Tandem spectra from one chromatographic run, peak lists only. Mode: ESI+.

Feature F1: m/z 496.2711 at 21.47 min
'104.107' '434'
'184.073' '999'
'217.017' '132'
'313.275' '40'
'364.019' '93'
'478.327' '163'

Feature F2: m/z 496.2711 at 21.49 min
'104.086' '54'
'184.051' '203'
'217.005' '573'
'302.247' '581'
'436.405' '63'
'438.326' '98'
'440.320' '149'
'478.409' '999'
'479.430' '298'

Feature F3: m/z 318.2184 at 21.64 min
'111.122' '70'
'134.989' '97'
'164.090' '46'
'168.093' '44'
'184.217' '48'
'206.144' '43'
'220.190' '40'
'231.162' '43'
'233.232' '96'
'248.239' '49'
'258.214' '47'
'259.223' '75'
'272.279' '41'
'274.190' '92'
'283.301' '123'
'290.226' '49'
'300.302' '999'
'301.281' '446'
'302.263' '41'

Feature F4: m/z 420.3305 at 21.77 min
'171.107' '633'
'266.309' '344'
'403.293' '999'

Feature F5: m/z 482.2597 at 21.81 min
'104.107' '564'
'167.980' '424'
'184.073' '146'
'421.208' '999'
'439.219' '51'
'482.261' '343'

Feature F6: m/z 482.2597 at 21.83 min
'104.045' '100'
'167.905' '95'
'421.239' '999'
'422.243' '102'
'464.399' '82'
'465.428' '111'

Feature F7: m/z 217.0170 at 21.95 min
'57.026' '72'
'85.082' '58'
'105.057' '119'
'119.015' '429'
'133.062' '952'
'145.081' '51'
'147.109' '999'
'155.015' '318'
'157.055' '524'
'158.044' '42'
'161.077' '506'
'173.054' '303'
'175.189' '262'
'176.039' '68'
'199.145' '308'

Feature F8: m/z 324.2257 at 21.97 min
'109.108' '43'
'111.047' '54'
'123.120' '49'
'163.145' '49'
'166.116' '60'
'170.114' '41'
'184.212' '57'
'198.196' '73'
'212.194' '107'
'221.178' '43'
'224.176' '41'
'226.127' '179'
'240.184' '230'
'254.294' '156'
'264.148' '120'
'265.231' '171'
'266.267' '150'
'268.261' '298'
'278.219' '45'
'279.169' '57'
'282.298' '316'
'288.231' '138'
'306.188' '999'
'307.248' '303'
'308.368' '50'

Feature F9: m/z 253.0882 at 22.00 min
'59.013' '168'
'95.072' '64'
'109.077' '54'
'111.077' '60'
'137.024' '84'
'138.106' '86'
'139.042' '44'
'149.169' '48'
'151.045' '85'
'169.125' '64'
'176.980' '50'
'178.109' '72'
'179.127' '53'
'193.003' '375'
'195.024' '326'
'196.124' '186'
'197.197' '52'
'207.179' '51'
'210.979' '433'
'217.232' '152'
'235.185' '999'
'236.147' '231'

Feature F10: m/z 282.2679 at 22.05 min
'222.197' '54'
'246.213' '430'
'247.206' '348'
'263.251' '54'
'264.226' '999'
'265.208' '763'

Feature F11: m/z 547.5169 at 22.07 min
'245.279' '83'
'263.201' '167'
'268.226' '393'
'280.251' '999'

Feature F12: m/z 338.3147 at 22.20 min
'91.860' '405'
'95.085' '759'
'109.100' '669'
'121.102' '757'
'122.849' '428'
'124.120' '413'
'128.953' '644'
'172.006' '916'
'226.050' '421'
'236.212' '427'
'240.067' '389'
'244.796' '394'
'264.872' '397'
'296.328' '999'
'323.006' '537'
'332.125' '433'

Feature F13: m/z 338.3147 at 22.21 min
'109.097' '79'
'111.061' '67'
'167.146' '77'
'180.168' '167'
'184.195' '86'
'200.031' '134'
'212.125' '153'
'215.988' '83'
'226.152' '134'
'236.220' '152'
'240.038' '120'
'242.105' '172'
'251.163' '65'
'252.258' '71'
'254.286' '248'
'264.265' '136'
'268.196' '208'
'270.196' '125'
'275.343' '100'
'293.320' '117'
'296.312' '232'
'297.292' '64'
'302.298' '194'
'306.202' '72'
'310.341' '74'
'320.341' '999'
'321.325' '826'
'325.187' '80'

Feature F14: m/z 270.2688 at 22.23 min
'233.290' '73'
'234.246' '218'
'235.270' '595'
'252.281' '366'
'253.269' '999'

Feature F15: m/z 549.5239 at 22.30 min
'246.254' '87'
'263.261' '72'
'264.277' '161'
'265.237' '75'
'268.249' '162'
'269.257' '322'
'270.299' '167'
'280.270' '446'
'281.257' '999'
'282.258' '544'
'444.140' '51'
'464.265' '68'
'489.378' '50'
'491.367' '51'
'531.409' '208'
'532.410' '97'

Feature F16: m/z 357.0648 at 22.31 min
'266.999' '249'
'267.998' '271'
'268.996' '662'
'270.973' '43'
'285.009' '306'
'286.010' '430'
'287.006' '999'
'338.340' '51'
'341.036' '61'
'357.067' '993'

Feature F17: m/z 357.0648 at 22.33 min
'225.079' '48'
'227.090' '80'
'245.146' '61'
'259.222' '64'
'267.035' '314'
'267.951' '392'
'268.991' '999'
'270.089' '104'
'273.156' '166'
'283.198' '195'
'285.148' '72'
'286.081' '60'
'287.063' '358'
'297.303' '88'
'299.074' '179'
'301.303' '160'
'305.136' '80'
'310.320' '150'
'311.336' '100'
'315.320' '129'
'319.299' '48'
'320.315' '74'
'321.300' '209'
'329.378' '124'
'338.326' '416'
'339.386' '586'
'340.347' '80'
'341.155' '251'

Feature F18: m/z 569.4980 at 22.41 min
'242.077' '99'
'290.182' '111'
'297.281' '141'
'302.305' '214'
'323.341' '90'
'353.266' '93'
'383.327' '97'
'411.372' '113'
'453.435' '135'
'465.329' '545'
'469.387' '141'
'483.308' '742'
'484.305' '221'
'485.224' '161'
'488.337' '115'
'495.354' '160'
'509.312' '623'
'510.406' '94'
'511.381' '387'
'525.377' '99'
'526.445' '128'
'533.588' '274'
'537.569' '137'
'551.510' '999'
'552.493' '546'
'553.477' '234'
'555.392' '174'
'560.185' '219'

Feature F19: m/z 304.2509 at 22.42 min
'148.872' '42'
'168.827' '45'
'173.096' '158'
'177.094' '74'
'201.127' '999'
'202.130' '826'
'213.896' '59'
'287.238' '98'

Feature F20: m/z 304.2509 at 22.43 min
'189.202' '57'
'201.101' '273'
'202.093' '113'
'203.228' '85'
'269.249' '229'
'286.269' '109'
'287.255' '999'

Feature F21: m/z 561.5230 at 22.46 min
'245.123' '52'
'246.126' '122'
'247.253' '47'
'263.250' '69'
'264.161' '144'
'265.165' '132'
'280.170' '646'
'281.208' '999'
'282.203' '524'
'294.117' '58'
'427.268' '58'
'443.220' '67'
'461.323' '93'
'476.346' '45'
'501.347' '145'
'502.456' '59'
'503.411' '68'
'525.358' '66'
'526.419' '102'
'543.453' '362'
'544.408' '387'
'545.399' '43'

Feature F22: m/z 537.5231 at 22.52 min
'268.212' '531'
'269.222' '999'
'270.217' '532'
'519.523' '109'
'520.341' '100'

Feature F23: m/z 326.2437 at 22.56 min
'266.176' '56'
'267.298' '125'
'284.183' '49'
'290.315' '51'
'298.315' '999'
'308.280' '418'
'309.278' '116'

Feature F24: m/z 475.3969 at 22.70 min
'209.048' '57'
'321.263' '272'
'322.282' '45'
'363.296' '999'
'364.298' '123'
'403.395' '102'
'419.299' '67'
'457.481' '59'
'460.426' '191'
'461.390' '53'

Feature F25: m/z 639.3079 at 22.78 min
'337.023' '52'
'338.027' '60'
'339.028' '43'
'393.086' '68'
'394.089' '120'
'395.091' '106'
'471.123' '43'
'526.182' '198'
'527.185' '384'
'582.245' '237'
'583.247' '999'
'639.311' '105'

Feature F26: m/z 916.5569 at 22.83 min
'337.023' '172'
'393.086' '266'
'469.116' '85'
'525.179' '515'
'581.242' '999'
'637.304' '75'

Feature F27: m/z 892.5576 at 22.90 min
'256.263' '132'
'393.086' '55'
'525.179' '200'
'581.242' '999'
'637.305' '322'

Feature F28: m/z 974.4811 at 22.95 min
'581.384' '108'
'637.427' '999'
'638.268' '49'
'654.392' '199'
'659.443' '148'
'672.119' '41'
'825.580' '42'
'852.475' '62'
'858.137' '59'
'915.748' '45'

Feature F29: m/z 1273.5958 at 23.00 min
'109.974' '51'
'126.016' '42'
'160.156' '42'
'233.282' '45'
'289.898' '43'
'386.323' '46'
'391.061' '45'
'393.090' '56'
'411.170' '45'
'474.416' '47'
'491.936' '44'
'525.181' '250'
'581.242' '999'
'637.303' '306'
'872.570' '54'
'1134.758' '51'

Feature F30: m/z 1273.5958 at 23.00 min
'525.187' '151'
'581.266' '392'
'637.331' '999'

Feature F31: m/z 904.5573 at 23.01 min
'337.023' '150'
'393.086' '252'
'469.116' '70'
'525.179' '485'
'581.242' '999'
'637.305' '82'

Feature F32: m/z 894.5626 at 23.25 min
'256.263' '163'
'257.267' '135'
'493.111' '272'
'525.180' '57'
'526.184' '111'
'527.186' '79'
'581.242' '374'
'582.245' '999'
'583.247' '897'
'637.304' '184'
'638.308' '724'
'639.311' '871'
'659.287' '269'
'660.290' '65'

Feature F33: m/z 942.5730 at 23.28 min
'393.086' '69'
'525.179' '214'
'581.242' '999'
'637.304' '317'

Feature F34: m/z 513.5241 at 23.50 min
'105.052' '40'
'128.953' '64'
'128.979' '41'
'164.920' '61'
'256.263' '547'
'257.267' '999'
'258.270' '509'

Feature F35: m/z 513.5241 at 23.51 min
'256.246' '500'
'257.235' '999'
'258.215' '557'

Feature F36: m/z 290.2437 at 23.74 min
'95.072' '45'
'109.021' '44'
'121.036' '78'
'135.077' '132'
'145.098' '43'
'146.999' '45'
'149.149' '167'
'150.142' '47'
'159.089' '48'
'163.166' '121'
'164.162' '49'
'173.185' '45'
'175.077' '91'
'177.126' '120'
'178.044' '55'
'181.129' '71'
'187.156' '60'
'191.205' '109'
'192.223' '88'
'207.260' '42'
'227.110' '58'
'230.213' '55'
'233.117' '59'
'247.186' '65'
'248.067' '53'
'271.252' '584'
'272.208' '999'
'273.119' '236'

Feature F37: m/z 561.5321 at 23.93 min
'256.200' '198'
'265.171' '91'
'268.286' '171'
'271.299' '202'
'277.314' '107'
'294.193' '400'
'305.281' '109'
'306.327' '943'
'341.398' '118'
'405.819' '130'
'441.320' '102'
'443.328' '190'
'461.385' '253'
'473.471' '148'
'475.413' '112'
'477.203' '146'
'487.455' '85'
'501.487' '339'
'502.494' '137'
'503.459' '443'
'504.384' '121'
'505.468' '84'
'517.330' '182'
'518.404' '114'
'525.544' '141'
'531.071' '86'
'543.478' '999'
'544.499' '697'

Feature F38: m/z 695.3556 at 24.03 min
'295.059' '116'
'311.032' '229'
'355.863' '116'
'399.965' '117'
'439.403' '104'
'440.351' '102'
'444.770' '99'
'465.454' '107'
'491.498' '116'
'493.853' '173'
'541.067' '91'
'596.384' '102'
'597.539' '388'
'605.542' '322'
'607.550' '129'
'610.484' '232'
'611.306' '251'
'613.363' '294'
'634.898' '273'
'635.622' '216'
'637.417' '257'
'638.529' '157'
'649.617' '94'
'651.976' '122'
'659.539' '157'
'677.542' '999'
'678.384' '100'
'686.629' '162'

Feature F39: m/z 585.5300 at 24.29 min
'283.322' '89'
'304.249' '187'
'305.115' '77'
'339.276' '54'
'372.357' '53'
'395.294' '49'
'439.789' '63'
'445.406' '61'
'453.340' '53'
'465.449' '51'
'469.413' '69'
'473.536' '54'
'497.456' '54'
'500.246' '93'
'501.247' '166'
'503.208' '84'
'524.341' '74'
'525.401' '267'
'526.377' '285'
'527.441' '430'
'528.360' '157'
'543.552' '70'
'549.364' '62'
'550.476' '72'
'567.501' '450'
'568.470' '508'
'569.427' '70'
'585.529' '999'

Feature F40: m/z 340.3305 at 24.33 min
'109.116' '46'
'123.067' '62'
'171.951' '46'
'179.155' '47'
'185.945' '72'
'200.034' '60'
'228.056' '64'
'252.277' '46'
'263.330' '86'
'266.167' '56'
'267.201' '147'
'270.146' '61'
'273.300' '50'
'280.263' '165'
'284.275' '87'
'291.293' '157'
'298.229' '129'
'304.297' '85'
'305.303' '43'
'312.285' '466'
'322.275' '999'
'323.361' '271'
'325.141' '80'

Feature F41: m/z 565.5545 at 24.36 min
'282.253' '526'
'283.243' '999'
'284.241' '540'

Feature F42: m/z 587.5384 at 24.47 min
'149.137' '64'
'271.202' '92'
'282.295' '356'
'289.287' '148'
'305.264' '59'
'306.220' '999'
'346.202' '63'
'370.331' '61'
'419.087' '58'
'446.426' '432'
'447.460' '77'
'458.395' '62'
'459.381' '51'
'474.246' '53'
'489.324' '118'
'499.439' '92'
'513.414' '57'
'515.461' '66'
'527.349' '129'
'528.398' '56'
'529.416' '88'
'530.827' '79'
'532.274' '87'
'543.499' '100'
'545.352' '62'
'551.265' '99'
'569.424' '742'
'570.459' '390'

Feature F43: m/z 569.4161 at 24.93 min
'215.008' '51'
'266.917' '75'
'282.088' '75'
'283.130' '63'
'284.280' '102'
'285.211' '106'
'288.217' '999'
'303.896' '75'
'365.252' '50'
'367.237' '62'
'381.297' '63'
'397.411' '86'
'427.812' '105'
'429.312' '140'
'437.493' '76'
'439.212' '52'
'467.295' '75'
'481.424' '84'
'483.285' '55'
'495.305' '94'
'508.618' '67'
'509.416' '285'
'513.352' '49'
'533.472' '128'
'534.393' '67'
'550.476' '65'
'551.421' '611'
'552.435' '98'

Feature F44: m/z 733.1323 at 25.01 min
'183.983' '944'
'185.050' '84'
'451.837' '146'
'563.418' '41'
'592.336' '999'
'604.280' '60'
'673.574' '85'
'715.537' '158'

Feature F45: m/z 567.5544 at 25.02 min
'268.338' '44'
'282.306' '208'
'283.343' '660'
'284.260' '999'
'285.265' '751'
'286.302' '267'
'433.805' '49'
'457.189' '81'
'495.561' '94'
'507.422' '72'
'509.711' '40'
'523.414' '58'
'549.626' '121'
'550.634' '75'

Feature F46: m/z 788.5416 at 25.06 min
'184.051' '148'
'603.619' '999'
'770.700' '84'

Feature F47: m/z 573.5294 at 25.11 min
'291.352' '60'
'292.238' '196'
'295.308' '89'
'304.278' '780'
'314.266' '68'
'327.237' '87'
'341.325' '105'
'425.348' '83'
'426.456' '81'
'433.879' '541'
'485.576' '111'
'487.429' '65'
'488.258' '169'
'489.193' '153'
'499.508' '78'
'511.498' '71'
'513.268' '163'
'514.273' '142'
'515.424' '88'
'517.524' '75'
'523.941' '59'
'528.860' '91'
'537.467' '71'
'538.411' '74'
'555.568' '512'
'556.579' '427'
'565.364' '133'
'573.521' '999'

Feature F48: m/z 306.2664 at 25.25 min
'94.953' '828'
'174.999' '999'
'192.974' '815'
'279.740' '849'

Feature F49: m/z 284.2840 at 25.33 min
'248.235' '606'
'249.202' '68'
'265.269' '41'
'266.234' '999'
'267.195' '109'

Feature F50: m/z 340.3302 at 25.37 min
'111.120' '54'
'172.023' '89'
'173.090' '44'
'181.131' '43'
'185.984' '120'
'200.005' '110'
'211.210' '53'
'228.208' '75'
'239.140' '56'
'242.133' '54'
'248.189' '83'
'256.195' '61'
'266.196' '237'
'269.255' '188'
'270.153' '68'
'280.223' '83'
'281.228' '75'
'283.206' '78'
'287.175' '75'
'294.186' '71'
'298.297' '64'
'304.304' '73'
'305.282' '51'
'310.372' '76'
'321.677' '51'
'322.345' '999'
'323.296' '353'
'325.074' '75'

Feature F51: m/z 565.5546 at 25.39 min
'266.250' '42'
'282.278' '543'
'283.282' '999'
'284.269' '530'

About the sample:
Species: Homo sapiens
MS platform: LTQ Orbitrap Velos
Preparation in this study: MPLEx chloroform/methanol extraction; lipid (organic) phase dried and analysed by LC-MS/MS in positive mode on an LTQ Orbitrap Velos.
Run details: method: lipidomics, positive mode; time: 7 hours; treatment: icMERS-CoV infection; material: Calu-3 2B4 cells
Project: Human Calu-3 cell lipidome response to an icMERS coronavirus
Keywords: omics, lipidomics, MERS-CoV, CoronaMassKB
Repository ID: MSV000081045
